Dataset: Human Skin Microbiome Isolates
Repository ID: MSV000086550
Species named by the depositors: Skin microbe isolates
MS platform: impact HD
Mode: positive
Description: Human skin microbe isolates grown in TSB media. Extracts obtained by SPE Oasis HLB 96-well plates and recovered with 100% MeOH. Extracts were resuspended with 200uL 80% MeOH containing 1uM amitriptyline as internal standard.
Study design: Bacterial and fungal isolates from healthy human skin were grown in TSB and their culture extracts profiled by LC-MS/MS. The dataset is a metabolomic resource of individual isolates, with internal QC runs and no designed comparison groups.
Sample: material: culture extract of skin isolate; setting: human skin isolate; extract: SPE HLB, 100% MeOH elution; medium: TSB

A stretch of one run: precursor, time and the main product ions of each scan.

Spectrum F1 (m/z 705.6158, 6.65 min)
70.032 = 7; 115.060 = 100; 116.044 = 9; 116.063 = 5;
133.072 = 7; 141.042 = 4; 159.055 = 5; 194.985 = 15;
291.255 = 12; 359.332 = 4; 387.328 = 10; 388.333 = 4;
397.336 = 10; 398.342 = 5; 405.342 = 60; 406.333 = 24;
407.343 = 9; 423.352 = 43; 424.355 = 15; 425.361 = 4;
441.365 = 11; 442.371 = 4; 509.452 = 5; 537.486 = 6;
687.604 = 4; 703.450 = 3; 705.616 = 45

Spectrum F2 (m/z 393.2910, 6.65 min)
177.067 = 6; 281.161 = 4; 391.200 = 6; 391.276 = 16;
393.290 = 100

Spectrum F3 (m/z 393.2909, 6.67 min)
81.037 = 3; 149.000 = 4; 391.271 = 12; 393.291 = 100

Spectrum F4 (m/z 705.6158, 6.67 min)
70.032 = 8; 109.073 = 4; 115.060 = 100; 116.045 = 12;
116.063 = 3; 133.073 = 8; 159.054 = 7; 194.984 = 16;
291.257 = 9; 387.331 = 12; 397.339 = 10; 398.339 = 3;
405.341 = 56; 406.334 = 26; 407.333 = 7; 423.352 = 47;
424.354 = 12; 425.362 = 5; 441.364 = 13; 442.366 = 4;
509.453 = 4; 537.489 = 7; 687.613 = 4; 705.616 = 45

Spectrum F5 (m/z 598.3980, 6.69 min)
89.030 = 2; 133.061 = 2; 140.044 = 1; 166.066 = 1;
188.085 = 1; 255.220 = 1; 266.161 = 2; 311.284 = 1;
312.318 = 3; 313.313 = 1; 471.325 = 1; 557.272 = 2;
558.271 = 2; 595.333 = 1; 596.356 = 1; 596.473 = 1;
596.602 = 5; 598.397 = 100

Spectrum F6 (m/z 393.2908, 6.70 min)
149.000 = 34; 279.145 = 4; 375.183 = 4; 391.275 = 26;
393.290 = 100

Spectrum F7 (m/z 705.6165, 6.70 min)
70.032 = 7; 115.060 = 100; 116.044 = 11; 116.063 = 7;
133.072 = 7; 141.041 = 4; 159.055 = 6; 194.984 = 17;
265.239 = 3; 291.256 = 12; 387.327 = 11; 388.336 = 3;
397.335 = 14; 398.339 = 5; 405.341 = 54; 406.338 = 27;
407.340 = 8; 423.353 = 49; 424.354 = 15; 425.363 = 4;
441.364 = 12; 442.368 = 4; 537.483 = 5; 687.604 = 3;
703.461 = 3; 705.615 = 45

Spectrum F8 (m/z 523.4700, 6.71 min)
67.020 = 6; 71.052 = 6; 81.040 = 20; 83.054 = 9;
85.070 = 10; 95.056 = 45; 96.060 = 7; 97.072 = 20;
109.073 = 36; 110.075 = 5; 111.089 = 11; 123.090 = 21;
137.107 = 24; 143.059 = 5; 151.125 = 7; 159.095 = 10;
165.142 = 6; 225.206 = 9; 230.141 = 6; 283.093 = 6;
520.405 = 5; 521.446 = 6; 523.470 = 100

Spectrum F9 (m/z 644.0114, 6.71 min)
194.984 = 9; 255.215 = 10; 283.249 = 16; 311.277 = 7;
367.359 = 8; 495.290 = 5; 523.468 = 12; 545.452 = 12;
641.600 = 5; 642.424 = 100; 644.015 = 21

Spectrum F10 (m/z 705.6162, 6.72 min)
70.032 = 9; 97.073 = 3; 115.060 = 100; 116.044 = 15;
116.061 = 7; 133.072 = 8; 141.042 = 4; 159.054 = 6;
194.984 = 22; 291.256 = 10; 387.331 = 8; 388.333 = 3;
397.335 = 10; 405.340 = 48; 406.332 = 27; 407.338 = 5;
423.352 = 40; 424.352 = 13; 425.361 = 4; 441.363 = 11;
509.453 = 4; 537.481 = 5; 687.604 = 4; 703.458 = 4;
705.616 = 43

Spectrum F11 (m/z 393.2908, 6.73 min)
149.000 = 100; 167.013 = 4; 375.178 = 4; 391.274 = 29;
393.290 = 53

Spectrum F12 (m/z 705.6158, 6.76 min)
70.032 = 5; 115.060 = 100; 116.044 = 13; 116.063 = 6;
133.072 = 9; 141.040 = 4; 159.054 = 5; 194.984 = 18;
291.256 = 8; 292.260 = 3; 387.329 = 15; 388.332 = 3;
397.334 = 11; 405.341 = 55; 406.333 = 25; 407.332 = 8;
423.353 = 44; 424.356 = 12; 425.363 = 6; 441.362 = 12;
509.454 = 5; 537.487 = 7; 687.604 = 4; 703.459 = 3;
705.617 = 42
